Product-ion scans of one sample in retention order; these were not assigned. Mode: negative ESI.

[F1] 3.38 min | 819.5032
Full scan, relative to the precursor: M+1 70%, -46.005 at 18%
peak_list:
  - [255.2217, 3]
  - [391.2232, 7]
  - [409.2298, 3]
  - [419.2362, 3]
  - [673.4838, 52]
  - [674.4650, 6]
  - [674.5125, 4]
  - [760.5118, 100]
  - [761.5118, 7]
  - [761.5468, 3]
  - [783.4989, 3]
  - [819.5140, 53]

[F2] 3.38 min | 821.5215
peak_list:
  - [78.9543, 2]
  - [255.2262, 2]
  - [405.2317, 3]
  - [405.2487, 2]
  - [406.2280, 2]
  - [673.4218, 2]
  - [673.4801, 13]
  - [673.5165, 2]
  - [674.4869, 3]
  - [720.4364, 2]
  - [720.4590, 2]
  - [721.4777, 2]
  - [734.4281, 2]
  - [734.4852, 2]
  - [734.5233, 2]
  - [747.4937, 2]
  - [760.5234, 20]
  - [761.5041, 3]
  - [761.5273, 2]
  - [818.9067, 2]
  - [819.4416, 3]
  - [819.5181, 17]
  - [821.5144, 100]

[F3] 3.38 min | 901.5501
peak_list:
  - [241.0070, 2]
  - [435.2386, 4]
  - [630.2172, 1]
  - [673.4728, 1]
  - [673.4947, 4]
  - [673.5093, 1]
  - [734.4891, 1]
  - [735.4909, 1]
  - [753.3754, 1]
  - [760.4885, 2]
  - [760.5350, 4]
  - [783.4871, 1]
  - [819.4537, 1]
  - [819.5060, 5]
  - [819.5341, 1]
  - [821.4420, 2]
  - [821.5305, 30]
  - [821.5829, 2]
  - [822.0381, 1]
  - [822.4450, 1]
  - [822.4772, 2]
  - [822.5135, 4]
  - [822.5458, 2]
  - [863.3965, 1]
  - [865.4332, 5]
  - [865.4539, 1]
  - [901.5419, 100]

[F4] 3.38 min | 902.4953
peak_list:
  - [94.9227, 20]
  - [241.0158, 20]
  - [283.2578, 20]
  - [760.5195, 40]
  - [819.4899, 20]
  - [819.5583, 20]
  - [821.4540, 20]
  - [821.5023, 100]
  - [821.5265, 80]
  - [821.5708, 40]
  - [822.4490, 20]
  - [822.5256, 40]
  - [865.4457, 40]
  - [866.4256, 40]
  - [866.4546, 60]

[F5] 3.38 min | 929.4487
peak_list:
  - [241.0223, 5]
  - [821.4862, 5]
  - [821.5466, 11]
  - [866.4421, 11]
  - [869.4351, 5]
  - [891.4279, 5]
  - [891.4741, 11]
  - [891.5118, 11]
  - [893.4302, 16]
  - [893.4806, 33]
  - [901.4997, 16]
  - [901.5756, 28]
  - [902.3817, 5]
  - [902.4155, 5]
  - [902.4872, 16]
  - [902.5463, 100]
  - [902.6223, 11]
  - [903.4752, 5]
  - [903.5217, 11]
  - [903.5344, 11]
  - [911.5220, 5]

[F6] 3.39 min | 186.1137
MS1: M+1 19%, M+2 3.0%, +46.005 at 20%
peak_list:
  - [41.9981, 100]

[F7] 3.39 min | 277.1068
peak_list:
  - [44.0114, 50]
  - [74.0234, 50]
  - [98.0196, 50]
  - [116.0456, 50]
  - [144.8639, 50]
  - [148.0540, 100]
  - [214.9105, 50]
  - [240.9003, 50]
  - [258.9166, 100]

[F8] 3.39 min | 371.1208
peak_list:
  - [59.0172, 100]
  - [156.9936, 100]
  - [282.1027, 100]
  - [309.1026, 100]

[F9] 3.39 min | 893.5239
peak_list:
  - [241.0072, 2]
  - [391.2374, 2]
  - [721.4819, 3]
  - [805.4642, 3]
  - [805.4962, 4]
  - [807.5034, 100]
  - [808.5059, 11]
  - [833.5320, 3]
  - [835.5372, 3]
  - [857.4947, 2]
  - [857.5317, 2]
  - [875.5118, 3]
  - [893.5315, 30]

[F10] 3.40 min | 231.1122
peak_list:
  - [41.9990, 18]
  - [56.9841, 18]
  - [57.9737, 18]
  - [74.0270, 64]
  - [83.9902, 9]
  - [87.0070, 9]
  - [88.0468, 18]
  - [95.0282, 27]
  - [96.0845, 9]
  - [97.0026, 9]
  - [98.0043, 9]
  - [102.0018, 27]
  - [106.0141, 9]
  - [109.0418, 18]
  - [112.0422, 9]
  - [125.9999, 100]
  - [141.0119, 9]
  - [153.0607, 9]
  - [153.1007, 18]
  - [185.0881, 9]

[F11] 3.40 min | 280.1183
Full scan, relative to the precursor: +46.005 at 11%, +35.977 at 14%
peak_list:
  - [116.0698, 75]
  - [128.0698, 100]
  - [144.8690, 50]
  - [146.8647, 50]
  - [146.8766, 25]
  - [218.1110, 25]

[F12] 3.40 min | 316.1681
peak_list:
  - [92.9250, 100]
  - [96.0431, 50]
  - [130.0845, 50]
  - [146.0536, 50]
  - [187.1084, 100]
  - [218.1173, 50]
  - [228.0753, 50]
  - [272.1083, 50]

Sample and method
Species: Homo sapiens
Instrument: ABI Sciex 6600 TripleTOF
Genotype: circLARP2 knockout
Strain: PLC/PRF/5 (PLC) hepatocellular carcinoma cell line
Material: Cultured cells
Run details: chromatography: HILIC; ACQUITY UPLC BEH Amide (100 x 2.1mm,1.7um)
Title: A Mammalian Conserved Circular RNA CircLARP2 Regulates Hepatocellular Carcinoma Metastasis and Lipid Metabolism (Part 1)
